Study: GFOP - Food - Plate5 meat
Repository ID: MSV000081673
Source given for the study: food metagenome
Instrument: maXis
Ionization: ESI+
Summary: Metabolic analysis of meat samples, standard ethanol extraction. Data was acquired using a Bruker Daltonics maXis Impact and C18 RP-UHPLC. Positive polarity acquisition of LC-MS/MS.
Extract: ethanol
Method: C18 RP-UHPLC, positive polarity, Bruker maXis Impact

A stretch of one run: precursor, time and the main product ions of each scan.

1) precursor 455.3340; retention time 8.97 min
(455.335,999); (452.518,86); (453.521,39); (85.030,31)

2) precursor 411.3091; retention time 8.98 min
(411.309,999); (184.072,107); (264.268,72); (337.205,54)

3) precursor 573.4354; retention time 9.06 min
(573.436,999); (571.379,149); (184.074,73); (385.273,35)

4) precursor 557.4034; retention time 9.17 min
(557.404,999); (554.356,50); (555.352,48)

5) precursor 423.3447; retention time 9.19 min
(423.344,999); (184.071,62)

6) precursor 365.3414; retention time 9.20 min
(184.073,999); (264.270,620); (125.000,225); (109.101,215); (135.046,117); (265.273,114); (161.098,112); (86.099,70); (81.073,45); (149.020,41)

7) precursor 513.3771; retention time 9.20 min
(513.378,999); (511.362,71); (184.073,35)

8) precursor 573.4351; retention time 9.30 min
(573.433,999); (571.411,111); (184.072,58); (177.112,28); (133.088,27); (333.181,17)

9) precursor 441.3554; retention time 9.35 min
(441.355,999); (438.504,151); (439.508,66)

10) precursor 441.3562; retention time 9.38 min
(438.505,999); (439.509,540); (441.356,199)

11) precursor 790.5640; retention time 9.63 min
(184.073,999); (603.536,235); (604.538,101); (185.077,53); (790.569,49); (731.499,42)

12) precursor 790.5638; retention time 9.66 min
(184.074,999); (603.536,315); (604.539,135); (790.570,54); (185.077,48); (731.501,39); (146.982,35)
